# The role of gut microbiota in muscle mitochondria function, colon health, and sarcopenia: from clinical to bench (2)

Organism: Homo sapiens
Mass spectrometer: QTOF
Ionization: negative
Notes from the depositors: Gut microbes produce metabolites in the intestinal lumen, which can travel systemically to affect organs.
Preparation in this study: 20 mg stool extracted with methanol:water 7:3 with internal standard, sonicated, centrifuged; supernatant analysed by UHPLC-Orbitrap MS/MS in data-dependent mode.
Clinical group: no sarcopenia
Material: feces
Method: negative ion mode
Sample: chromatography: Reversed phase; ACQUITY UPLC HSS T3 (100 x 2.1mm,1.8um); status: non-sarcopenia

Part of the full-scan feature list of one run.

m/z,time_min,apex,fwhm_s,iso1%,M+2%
174.967,9.64,2.7e2,8,-,-
199.850,9.67,3.5e2,3,-,-
194.989,9.68,3.0e2,3,-,-
281.247,9.69,4.2e2,4,-,-
249.963,9.70,3.8e2,6,-,-
457.291,9.72,4.6e2,5,-,-
253.794,9.72,4.5e2,19,-,-
379.314,9.73,4.5e2,3,-,-
460.266,9.74,9.9e2,3,-,-
97.931,9.75,5.8e2,100,-,-
433.248,9.75,5.2e2,3,-,-
212.910,9.76,3.9e2,51,-,-
119.947,9.76,3.6e2,28,-,-
160.936,9.76,2.5e2,5,-,-
269.211,9.79,2.9e2,7,-,-
101.002,9.80,3.2e2,3,-,-
138.019,9.80,3.1e2,8,-,-
219.977,9.80,2.9e2,2,-,-
480.307,9.84,3.0e2,2,-,-
435.233,9.84,5.2e2,4,-,-
439.175,9.84,3.8e2,2,-,-
357.217,9.85,5.6e2,4,-,-
621.505,9.85,4.6e2,3,-,-
103.977,9.86,8.9e2,49,-,-
101.002,9.90,4.2e2,13,-,-
358.250,9.93,1.0e3,3,-,-
227.201,9.93,7.1e2,15,-,-
409.249,9.93,5.0e2,2,-,-
59.015,9.93,4.3e2,11,-,-
360.249,9.93,3.8e2,2,-,-
983.988,9.93,2.9e2,6,-,-
385.269,9.94,4.4e2,2,-,-
197.962,9.95,7.0e2,84,-,-
213.186,9.97,9.0e2,5,-,-
297.153,10.02,2.8e2,5,-,-
256.845,10.05,4.1e2,32,-,-
119.947,10.06,3.1e2,6,-,-
265.147,10.07,6.7e2,7,-,-
311.167,10.07,3.5e2,9,-,-
433.216,10.08,4.1e2,4,-,-
101.925,10.08,3.7e2,10,-,-
382.220,10.09,1.1e3,4,-,-
355.201,10.09,3.8e2,3,-,-
379.245,10.10,9.0e2,5,-,-
255.790,10.10,6.0e2,18,-,-
253.793,10.12,7.7e2,15,-,-
243.899,10.16,5.0e2,11,-,-
271.227,10.17,4.8e2,4,-,-
174.967,10.18,3.2e2,3,-,-
141.017,10.18,3.1e2,2,-,-
464.313,10.20,2.8e2,2,-,-
101.925,10.26,2.9e2,4,-,-
612.893,10.27,3.5e2,43,-,-
212.910,10.28,4.6e2,54,-,-
141.016,10.29,2.9e2,4,-,-
628.871,10.31,2.6e2,3,-,-
786.839,10.39,2.6e2,5,-,-
301.216,10.40,5.2e2,2,-,-
413.289,10.40,3.0e2,2,-,-
96.959,10.44,2.8e2,3,-,-
249.963,10.45,4.5e2,59,-,-
217.853,10.47,2.8e2,7,-,-
160.842,10.50,3.7e2,6,-,-
389.245,10.55,6.1e2,3,-,-
413.289,10.55,4.5e2,3,-,-
235.820,10.56,4.9e2,13,-,-
199.850,10.57,4.7e2,55,-,-
236.816,10.60,4.9e2,61,-,-
160.842,10.60,4.1e2,4,-,-
227.201,10.63,6.8e2,3,-,-
654.305,10.68,3.9e2,13,-,-
600.368,10.68,3.0e2,12,-,-
599.365,10.72,9.9e2,13,-,-
786.839,10.73,3.2e2,18,-,-
327.230,10.75,3.7e2,2,-,-
114.990,10.76,3.4e2,3,-,-
156.944,10.78,3.7e2,18,-,-
253.218,10.82,5.0e2,3,-,-
365.245,10.86,3.7e2,2,-,-
174.967,10.87,3.7e2,25,-,-
101.925,10.87,2.9e2,5,-,-
311.168,10.89,9.8e2,19,-,-
235.820,10.90,5.5e2,27,-,-
768.861,10.93,4.7e2,154,-,-
241.217,10.96,5.8e2,3,-,-
190.944,10.99,2.7e2,5,-,-
236.816,11.00,5.8e2,33,-,-
156.944,11.03,6.3e2,13,-,-
162.913,11.04,7.0e2,16,-,-
113.926,11.04,4.5e2,33,-,-
159.918,11.04,3.9e2,18,-,-
84.938,11.04,3.3e2,2,-,-
429.193,11.05,4.6e2,2,-,-
367.242,11.05,3.4e2,3,-,-
138.890,11.06,6.1e2,6,-,-
786.838,11.08,3.1e2,17,-,-
153.868,11.08,3.0e2,6,-,-
199.850,11.10,4.7e2,29,-,-
481.297,11.14,6.3e2,20,-,-
258.864,11.14,4.3e2,37,-,-
983.989,11.17,3.7e2,97,-,-
159.920,11.20,3.0e2,4,-,-
114.989,11.23,3.6e2,9,-,-
520.908,11.27,9.9e2,144,-,-
325.183,11.28,8.9e2,24,-,-
650.865,11.28,6.0e2,164,-,-
469.911,11.31,3.0e2,8,-,-
514.891,11.32,1.0e3,199,-,-
161.883,11.33,3.1e2,4,-,-
529.866,11.35,6.2e2,52,-,-
190.944,11.37,4.1e2,21,-,-
465.303,11.39,3.2e2,13,-,-
500.912,11.40,4.5e2,158,-,-
204.970,11.41,5.9e2,60,-,-
195.811,11.42,3.3e2,5,-,-
156.944,11.42,3.3e2,6,-,-
339.199,11.43,4.7e2,13,-,-
786.839,11.46,3.0e2,28,-,-
364.937,11.48,8.0e2,123,-,-
199.850,11.49,2.6e2,4,-,-
110.984,11.53,8.9e2,167,-,-
236.816,11.53,2.9e2,8,-,-
159.918,11.55,4.4e2,4,-,-
97.931,11.55,3.8e2,5,-,-
79.958,11.55,3.1e2,5,-,-
355.156,11.56,5.8e2,3,-,-
162.913,11.56,4.8e2,7,-,-
153.868,11.56,2.8e2,6,-,-
216.853,11.56,2.7e2,2,-,-
258.863,11.56,5.1e2,7,-,-
160.938,11.56,4.1e2,20,-,-
113.926,11.56,2.6e2,4,-,-
656.882,11.57,2.6e2,6,-,-
146.966,11.61,3.6e2,17,-,-
268.953,11.62,9.2e2,168,-,-
114.990,11.65,3.8e2,14,-,-
634.888,11.66,5.5e2,145,-,-
770.861,11.66,4.9e2,186,-,-
628.870,11.67,2.6e2,14,-,-
284.931,11.68,6.7e2,88,-,-
103.977,11.68,3.1e2,7,-,-
60.988,11.70,5.0e2,159,-,-
469.912,11.73,2.9e2,6,-,-
190.944,11.76,2.8e2,6,-,-
174.967,11.77,3.0e2,12,-,-
249.963,11.78,4.8e2,70,-,-
612.893,11.79,3.8e2,97,-,-
162.913,11.81,3.1e2,4,-,-
381.172,11.82,8.6e2,3,-,-
138.890,11.82,2.4e2,3,-,-
363.941,11.83,8.5e2,124,-,-
258.864,11.83,4.5e2,15,-,-
393.276,11.83,4.2e2,3,-,-
1036.991,11.85,6.6e2,238,-,-
114.989,11.85,4.2e2,20,-,-
79.958,11.87,3.1e2,7,-,-
955.969,11.87,2.9e2,10,-,-
190.944,11.89,2.8e2,3,-,-
325.183,11.89,2.6e2,4,-,-
307.263,11.91,3.0e2,2,-,-
786.839,11.95,2.5e2,3,-,-
174.967,11.98,3.9e2,11,-,-
190.945,11.99,3.9e2,4,-,-
628.870,12.00,2.7e2,4,-,-
226.977,12.01,8.2e2,74,-,-
499.916,12.04,6.2e2,182,-,-
469.910,12.05,2.8e2,5,-,-
243.916,12.06,5.9e2,2,-,-
294.913,12.06,5.8e2,2,-,-
212.910,12.06,3.4e2,2,-,-
156.944,12.07,1.1e3,3,-,-
103.977,12.07,9.8e2,4,-,-
485.281,12.07,7.7e2,3,-,-
197.962,12.07,7.3e2,3,-,-
97.931,12.07,5.9e2,2,-,-
311.168,12.07,3.8e2,4,-,-
119.947,12.08,7.7e2,2,-,-
79.958,12.08,5.5e2,5,-,-
471.269,12.09,5.4e2,2,-,-
118.969,12.09,4.8e2,2,-,-
523.302,12.09,2.9e2,3,-,-
509.286,12.10,7.3e2,4,-,-
276.991,12.10,3.7e2,2,-,-
467.276,12.10,3.2e2,2,-,-
320.996,12.10,1.1e3,2,-,-
493.291,12.10,7.5e2,4,-,-
138.019,12.10,4.8e2,3,-,-
565.312,12.10,3.2e2,4,-,-
269.248,12.11,6.6e2,11,-,-
181.072,12.11,4.9e2,13,-,-
351.251,12.11,2.9e2,2,-,-
255.232,12.12,6.6e2,5,-,-
201.957,12.14,9.6e2,2,-,-
538.995,12.14,4.6e2,8,-,-
254.997,12.14,3.2e2,5,-,-
599.005,12.15,9.5e2,2,-,-
157.035,12.15,9.1e2,3,-,-
397.008,12.15,6.5e2,2,-,-
756.993,12.15,6.5e2,2,-,-
361.988,12.15,6.3e2,9,-,-
676.988,12.15,3.8e2,2,-,-
674.990,12.15,1.1e3,3,-,-
334.975,12.15,6.0e2,8,-,-
696.982,12.15,5.2e2,4,-,-
412.986,12.15,3.8e2,4,-,-
618.974,12.15,3.5e2,2,-,-
536.972,12.16,1.1e3,4,-,-
848.957,12.16,1.0e3,2,-,-
694.960,12.16,6.1e2,2,-,-
129.023,12.16,4.9e2,5,-,-
792.938,12.16,4.7e2,3,-,-
476.962,12.16,4.1e2,6,-,-
982.900,12.16,3.4e2,2,-,-
174.993,12.17,8.2e2,7,-,-
238.969,12.17,8.0e2,6,-,-
156.982,12.17,7.9e2,7,-,-
790.942,12.17,7.0e2,4,-,-
710.937,12.17,6.2e2,3,-,-
634.951,12.17,5.0e2,3,-,-
866.929,12.17,5.0e2,2,-,-
650.931,12.17,4.4e2,4,-,-
930.958,12.17,4.3e2,2,-,-
428.962,12.17,4.0e2,6,-,-
202.986,12.17,3.8e2,4,-,-
390.884,12.17,2.6e2,4,-,-
632.955,12.18,9.0e2,4,-,-
175.962,12.18,7.7e2,6,-,-
414.929,12.18,7.6e2,4,-,-
554.945,12.18,6.2e2,5,-,-
568.925,12.18,5.6e2,4,-,-
570.921,12.18,5.0e2,3,-,-
190.984,12.18,3.7e2,4,-,-
808.921,12.18,3.0e2,2,-,-
151.061,12.18,3.0e2,7,-,-
474.967,12.19,8.1e2,6,-,-
377.966,12.19,8.1e2,12,-,-
370.918,12.19,7.4e2,6,-,-
131.972,12.19,4.8e2,6,-,-
396.957,12.19,4.1e2,5,-,-
652.924,12.19,3.6e2,2,-,-
472.969,12.19,3.4e2,3,-,-
368.922,12.20,8.6e2,6,-,-
413.912,12.20,7.3e2,5,-,-
388.887,12.20,5.3e2,6,-,-
316.977,12.20,5.2e2,9,-,-
386.892,12.20,4.7e2,6,-,-
352.942,12.20,4.5e2,11,-,-
177.957,12.20,3.6e2,2,-,-
395.939,12.20,3.4e2,6,-,-
395.961,12.20,3.3e2,3,-,-
231.978,12.20,4.5e2,6,-,-
239.945,12.20,4.4e2,7,-,-
221.025,12.20,3.7e2,3,-,-
212.927,12.21,9.1e2,9,-,-
415.907,12.21,4.9e2,6,-,-
204.000,12.22,8.5e2,10,-,-
379.961,12.22,7.8e2,9,-,-
372.885,12.22,5.3e2,9,-,-
381.957,12.22,4.5e2,9,-,-
263.035,12.23,3.4e2,3,-,-
509.286,12.23,3.2e2,6,-,-
270.974,12.24,8.4e2,13,-,-
176.985,12.24,6.0e2,13,-,-
101.002,12.24,4.2e2,7,-,-
346.011,12.25,4.1e2,5,-,-
352.917,12.25,8.5e2,10,-,-
350.947,12.25,4.4e2,12,-,-
394.279,12.25,2.7e2,3,-,-
214.896,12.26,5.7e2,9,-,-
370.890,12.26,3.6e2,6,-,-
197.963,12.26,3.5e2,4,-,-
103.977,12.27,5.8e2,7,-,-
150.938,12.28,4.3e2,7,-,-
61.989,12.29,1.1e3,8,-,-
213.905,12.29,6.1e2,5,-,-
188.883,12.29,5.2e2,7,-,-
981.016,12.29,4.5e2,15,-,-
242.920,12.30,5.3e2,2,-,-
129.870,12.30,4.7e2,7,-,-
148.968,12.30,4.6e2,10,-,-
215.901,12.30,4.0e2,6,-,-
240.924,12.30,1.1e3,4,-,-
212.902,12.30,6.6e2,10,-,-
186.886,12.30,6.6e2,7,-,-
274.917,12.30,6.2e2,11,-,-
127.873,12.30,5.6e2,9,-,-
206.974,12.30,3.9e2,4,-,-
276.930,12.31,6.0e2,6,-,-
194.956,12.32,1.0e3,9,-,-
114.949,12.32,3.1e2,5,-,-
768.860,12.32,2.5e2,5,-,-
178.951,12.33,4.6e2,9,-,-
170.833,12.33,4.4e2,2,-,-
193.854,12.33,3.7e2,3,-,-
145.865,12.34,1.1e3,3,-,-
189.861,12.34,9.6e2,5,-,-
216.881,12.34,7.2e2,3,-,-
168.834,12.34,4.4e2,3,-,-
147.861,12.34,3.8e2,2,-,-
177.912,12.34,1.1e3,4,-,-
191.858,12.34,8.5e2,4,-,-
141.937,12.34,4.5e2,5,-,-
168.914,12.35,1.1e3,5,-,-
259.816,12.35,7.1e2,15,-,-
157.863,12.35,4.4e2,16,-,-
166.835,12.36,9.0e2,6,-,-
955.968,12.36,8.2e2,5,-,-
94.981,12.36,4.8e2,8,-,-
161.842,12.36,3.2e2,4,-,-
250.873,12.36,3.0e2,3,-,-
190.853,12.37,1.0e3,4,-,-
172.882,12.37,7.6e2,17,-,-
171.889,12.37,7.4e2,4,-,-
170.911,12.37,6.5e2,4,-,-
92.929,12.37,6.0e2,4,-,-
144.870,12.37,5.7e2,2,-,-
188.857,12.37,5.5e2,10,-,-
196.811,12.37,4.5e2,5,-,-
192.849,12.37,4.3e2,2,-,-
208.825,12.37,4.1e2,8,-,-
173.886,12.37,4.0e2,3,-,-
146.866,12.38,5.7e2,2,-,-
241.793,12.39,8.8e2,11,-,-
198.808,12.39,5.5e2,5,-,-
243.790,12.39,4.7e2,11,-,-
256.845,12.39,3.9e2,8,-,-
216.853,12.39,9.2e2,7,-,-
97.931,12.39,7.6e2,12,-,-
217.853,12.39,4.2e2,3,-,-
983.989,12.40,4.4e2,18,-,-
280.867,12.40,4.2e2,3,-,-
253.845,12.40,3.8e2,8,-,-
202.941,12.40,3.6e2,4,-,-
257.924,12.40,3.6e2,2,-,-
154.869,12.40,3.2e2,7,-,-
161.915,12.40,3.2e2,7,-,-
198.907,12.41,1.1e3,17,-,-
115.921,12.41,5.7e2,13,-,-
199.851,12.41,4.0e2,8,-,-
245.895,12.42,1.0e3,5,-,-
201.906,12.42,3.9e2,15,-,-
199.902,12.42,3.5e2,2,-,-
216.880,12.43,5.6e2,6,-,-
218.874,12.43,4.2e2,6,-,-
277.892,12.43,3.0e2,2,-,-
134.867,12.44,5.3e2,21,-,-
201.834,12.44,4.4e2,8,-,-
255.232,12.45,3.4e2,17,-,-
217.868,12.46,4.8e2,11,-,-
141.937,12.46,3.7e2,6,-,-
179.910,12.46,3.6e2,5,-,-
363.942,12.47,3.0e2,9,-,-
254.855,12.48,3.9e2,10,-,-
178.951,12.48,3.7e2,7,-,-
981.016,12.48,3.0e2,4,-,-
197.929,12.49,4.2e2,15,-,-
201.025,12.49,2.8e2,2,-,-
216.909,12.49,3.5e2,7,-,-
110.985,12.49,2.9e2,2,-,-
59.015,12.49,2.9e2,10,-,-
170.911,12.50,3.5e2,9,-,-
210.901,12.50,3.3e2,3,-,-
184.884,12.52,3.7e2,7,-,-
119.947,12.54,4.8e2,22,-,-
181.838,12.54,3.5e2,8,-,-
132.868,12.54,3.2e2,14,-,-
148.967,12.55,3.4e2,12,-,-
200.905,12.55,3.3e2,16,-,-
145.863,12.55,3.0e2,5,-,-
223.848,12.57,7.9e2,13,-,-
179.841,12.58,8.5e2,12,-,-
177.845,12.58,7.8e2,14,-,-
981.016,12.59,3.1e2,7,-,-
201.889,12.59,4.5e2,5,-,-
297.732,12.60,3.5e2,9,-,-
185.875,12.60,3.1e2,5,-,-
127.871,12.61,4.9e2,15,-,-
125.874,12.62,7.0e2,14,-,-
122.894,12.64,6.4e2,9,-,-
180.831,12.65,3.5e2,8,-,-
514.892,12.65,2.5e2,5,-,-
226.824,12.67,3.5e2,6,-,-
200.945,12.67,3.4e2,3,-,-
257.924,12.68,4.2e2,17,-,-
265.919,12.69,3.2e2,13,-,-
78.959,12.69,6.0e2,57,-,-
276.917,12.69,2.8e2,3,-,-
181.938,12.70,3.9e2,14,-,-
256.851,12.70,2.8e2,6,-,-
196.885,12.71,7.1e2,10,-,-
196.924,12.71,4.2e2,18,-,-
314.875,12.72,7.0e2,12,-,-
488.738,12.72,3.7e2,13,-,-
332.837,12.72,3.3e2,6,-,-
135.916,12.72,3.0e2,3,-,-
450.789,12.73,5.1e2,14,-,-
259.838,12.73,4.2e2,5,-,-
472.771,12.73,3.4e2,7,-,-
179.882,12.74,1.0e3,16,-,-
983.990,12.74,3.8e2,17,-,-
